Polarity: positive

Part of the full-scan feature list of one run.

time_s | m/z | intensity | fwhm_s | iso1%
1062 | 611.527 | 2.1e1 | 4 | -
1062 | 525.520 | 2.0e1 | 3 | -
1062 | 722.427 | 2.0e1 | 6 | -
1062 | 822.962 | 1.8e1 | 7 | -
1062 | 1168.719 | 1.6e1 | 5 | -
1062 | 686.647 | 5.1e1 | 4 | -
1062 | 649.624 | 5.0e1 | 7 | -
1062 | 945.822 | 4.8e1 | 9 | -
1062 | 591.561 | 4.3e1 | 7 | -
1062 | 573.506 | 3.3e1 | 5 | -
1062 | 622.426 | 3.1e1 | 4 | -
1062 | 1223.741 | 2.4e1 | 8 | -
1062 | 650.845 | 2.1e1 | 4 | -
1063 | 1178.785 | 4.3e1 | 4 | -
1063 | 1346.691 | 2.6e1 | 8 | -
1063 | 512.514 | 2.6e1 | 10 | -
1063 | 803.792 | 2.0e1 | 4 | -
1063 | 506.464 | 1.8e1 | 3 | -
1063 | 1043.791 | 1.5e1 | 3 | -
1063 | 1453.730 | 1.4e1 | 3 | -
1063 | 877.845 | 5.2e1 | 11 | -
1063 | 576.539 | 5.1e1 | 5 | -
1063 | 666.812 | 4.5e1 | 4 | -
1063 | 659.616 | 3.4e1 | 5 | -
1063 | 431.913 | 2.4e1 | 5 | -
1063 | 1008.774 | 2.3e1 | 6 | -
1063 | 695.673 | 1.7e1 | 6 | -
1063 | 499.911 | 1.5e1 | 4 | -
1064 | 623.626 | 4.8e1 | 4 | -
1064 | 614.539 | 3.9e1 | 4 | -
1064 | 522.499 | 3.6e1 | 9 | -
1064 | 1217.771 | 3.5e1 | 7 | -
1064 | 684.636 | 3.4e1 | 3 | -
1064 | 600.550 | 3.3e1 | 5 | -
1064 | 569.581 | 3.3e1 | 5 | -
1064 | 665.654 | 3.3e1 | 5 | -
1064 | 712.655 | 2.9e1 | 5 | -
1064 | 598.624 | 2.5e1 | 3 | -
1064 | 752.709 | 1.9e1 | 4 | -
1064 | 644.913 | 1.8e1 | 4 | -
1064 | 378.906 | 1.2e1 | 4 | -
1064 | 540.544 | 4.4e1 | 8 | -
1064 | 546.501 | 3.1e1 | 6 | -
1064 | 716.698 | 3.1e1 | 5 | -
1064 | 572.523 | 2.9e1 | 3 | -
1064 | 537.510 | 2.8e1 | 4 | -
1064 | 541.546 | 2.5e1 | 7 | -
1064 | 975.806 | 2.2e1 | 8 | -
1064 | 583.595 | 2.1e1 | 4 | -
1064 | 786.800 | 2.1e1 | 4 | -
1064 | 902.727 | 2.0e1 | 4 | -
1065 | 567.553 | 5.4e1 | 3 | -
1065 | 560.513 | 4.5e1 | 6 | -
1065 | 581.572 | 4.5e1 | 10 | -
1065 | 633.606 | 4.1e1 | 9 | -
1065 | 574.525 | 3.7e1 | 6 | -
1065 | 520.473 | 2.8e1 | 4 | -
1065 | 593.563 | 5.0e1 | 4 | -
1065 | 672.631 | 4.9e1 | 2 | -
1065 | 704.693 | 4.6e1 | 17 | -
1065 | 647.613 | 3.8e1 | 4 | -
1065 | 534.491 | 3.4e1 | 8 | -
1065 | 622.449 | 3.4e1 | 5 | -
1065 | 229.143 | 3.1e1 | 4 | -
1065 | 547.490 | 2.5e1 | 7 | -
1065 | 197.975 | 2.3e1 | 13 | -
1065 | 681.710 | 2.0e1 | 4 | -
1065 | 524.826 | 1.6e1 | 4 | -
1066 | 558.500 | 3.2e1 | 5 | -
1066 | 643.593 | 2.9e1 | 2 | -
1066 | 535.493 | 2.8e1 | 5 | -
1066 | 532.489 | 2.7e1 | 5 | -
1066 | 909.780 | 2.3e1 | 5 | -
1066 | 523.500 | 2.2e1 | 11 | -
1066 | 338.338 | 2.2e1 | 8 | -
1066 | 498.506 | 1.9e1 | 4 | -
1066 | 559.481 | 1.8e1 | 4 | -
1066 | 1045.758 | 1.8e1 | 4 | -
1066 | 675.521 | 1.4e1 | 4 | -
1066 | 602.560 | 5.4e1 | 14 | -
1066 | 692.694 | 5.1e1 | 8 | -
1066 | 563.530 | 4.3e1 | 3 | -
1066 | 577.538 | 4.2e1 | 14 | -
1066 | 706.713 | 4.1e1 | 7 | -
1066 | 645.586 | 3.8e1 | 6 | -
1066 | 714.678 | 3.6e1 | 4 | -
1066 | 718.700 | 3.4e1 | 7 | -
1066 | 215.127 | 3.3e1 | 7 | -
1066 | 599.519 | 3.1e1 | 3 | -
1066 | 496.487 | 2.7e1 | 4 | -
1066 | 669.601 | 2.7e1 | 5 | -
1066 | 680.616 | 2.3e1 | 4 | -
1066 | 571.497 | 2.2e1 | 4 | -
1066 | 511.492 | 1.6e1 | 5 | -
1067 | 554.560 | 4.7e1 | 4 | -
1067 | 631.588 | 4.1e1 | 4 | -
1067 | 601.536 | 4.0e1 | 10 | -
1067 | 589.544 | 4.4e1 | 2 | -
1069 | 412.783 | 3.4e1 | 4 | -
1070 | 117.959 | 5.4e1 | 3 | -
1070 | 102.507 | 4.9e1 | 2 | -
1070 | 247.886 | 4.8e1 | 3 | -
1070 | 138.979 | 4.7e1 | 3 | -
1070 | 486.811 | 4.5e1 | 4 | -
1070 | 178.993 | 3.9e1 | 4 | -
1070 | 285.914 | 3.8e1 | 3 | -
1070 | 124.960 | 3.1e1 | 8 | -
1070 | 127.969 | 2.2e1 | 2 | -
1070 | 163.995 | 2.2e1 | 5 | -
1071 | 125.963 | 3.3e1 | 5 | -
1071 | 475.723 | 3.2e1 | 3 | -
1071 | 325.821 | 2.5e1 | 3 | -
1071 | 479.708 | 2.4e1 | 4 | -
1071 | 229.867 | 1.5e1 | 7 | -
1072 | 313.897 | 1.2e1 | 5 | -
1073 | 425.759 | 5.4e1 | 6 | -
1073 | 525.683 | 2.3e1 | 4 | -
1073 | 415.753 | 1.6e1 | 4 | -
1073 | 413.738 | 5.0e1 | 3 | -
1073 | 342.815 | 3.1e1 | 4 | -
1073 | 139.468 | 1.9e1 | 5 | -
1073 | 447.724 | 1.7e1 | 5 | -
1073 | 339.825 | 1.7e1 | 4 | -
1074 | 312.810 | 4.6e1 | 3 | -
1074 | 131.931 | 4.4e1 | 5 | -
1074 | 293.859 | 2.0e1 | 4 | -
1074 | 530.695 | 1.2e1 | 4 | -
1074 | 110.519 | 2.9e1 | 15 | -
1074 | 129.953 | 1.7e1 | 5 | -
1075 | 442.772 | 1.9e1 | 4 | -
1075 | 176.975 | 1.6e1 | 4 | -
1075 | 127.969 | 1.8e1 | 7 | -
1075 | 153.005 | 1.7e1 | 4 | -
1075 | 403.804 | 1.5e1 | 4 | -
1076 | 127.965 | 1.9e1 | 10 | -
1076 | 330.798 | 1.1e1 | 2 | -
1076 | 156.969 | 5.4e1 | 7 | -
1076 | 453.785 | 3.1e1 | 5 | -
1076 | 263.869 | 2.2e1 | 3 | -
1076 | 363.794 | 1.9e1 | 3 | -
1076 | 140.998 | 1.9e1 | 4 | -
1076 | 291.863 | 1.7e1 | 3 | -
1076 | 109.020 | 1.5e1 | 12 | -
1077 | 143.964 | 3.7e1 | 13 | -
1077 | 408.790 | 3.4e1 | 9 | -
1077 | 153.982 | 2.4e1 | 4 | -
1077 | 183.985 | 1.7e1 | 7 | -
1077 | 494.796 | 1.5e1 | 4 | -
1078 | 199.985 | 2.3e1 | 3 | -
1078 | 455.763 | 2.9e1 | 6 | -
1078 | 117.960 | 1.3e1 | 7 | -
1078 | 492.729 | 1.1e1 | 6 | -
1079 | 112.956 | 4.9e1 | 6 | -
1079 | 350.860 | 3.7e1 | 3 | -
1079 | 195.915 | 1.7e1 | 5 | -
1079 | 191.933 | 1.4e1 | 8 | -
1079 | 125.472 | 1.4e1 | 3 | -
1079 | 136.458 | 1.2e1 | 5 | -
1079 | 148.469 | 1.0e1 | 6 | -
1079 | 236.947 | 3.0e1 | 2 | -
1079 | 185.919 | 2.4e1 | 7 | -
1079 | 502.752 | 1.2e1 | 4 | -
1080 | 310.849 | 4.4e1 | 6 | -
1080 | 225.899 | 1.3e1 | 6 | -
1080 | 414.743 | 4.9e1 | 9 | -
1080 | 338.843 | 3.7e1 | 6 | -
1080 | 144.985 | 3.0e1 | 8 | -
1080 | 249.389 | 2.2e1 | 12 | -
1080 | 146.980 | 2.1e1 | 4 | -
1080 | 576.662 | 2.0e1 | 6 | -
1080 | 422.788 | 1.2e1 | 5 | -
1080 | 472.770 | 1.2e1 | 5 | -
1080 | 322.348 | 1.1e1 | 13 | -
1080 | 327.846 | 1.0e1 | 3 | -
1081 | 185.962 | 4.8e1 | 10 | -
1081 | 386.832 | 3.9e1 | 8 | -
1081 | 503.748 | 2.2e1 | 7 | -
1081 | 136.463 | 1.6e1 | 6 | -
1081 | 351.862 | 1.4e1 | 5 | -
1081 | 172.957 | 1.1e1 | 3 | -
1082 | 146.977 | 2.5e1 | 2 | -
1082 | 410.768 | 2.3e1 | 7 | -
1082 | 415.749 | 2.1e1 | 6 | -
1082 | 100.509 | 1.7e1 | 5 | -
1082 | 225.895 | 1.2e1 | 3 | -
1082 | 238.932 | 1.2e1 | 6 | -
1082 | 305.870 | 4.5e1 | 3 | -
1082 | 169.982 | 4.3e1 | 6 | -
1082 | 287.889 | 3.8e1 | 10 | -
1082 | 133.972 | 2.4e1 | 11 | -
1082 | 125.469 | 2.3e1 | 10 | -
1082 | 137.992 | 1.5e1 | 5 | -
1082 | 484.791 | 1.1e1 | 4 | -
1083 | 427.770 | 1.3e1 | 2 | -
1083 | 385.826 | 5.4e1 | 10 | -
1083 | 112.959 | 4.8e1 | 17 | -
1083 | 223.910 | 2.7e1 | 4 | -
1083 | 412.766 | 1.8e1 | 5 | -
1084 | 131.974 | 2.0e1 | 5 | -
1084 | 339.832 | 1.3e1 | 7 | -
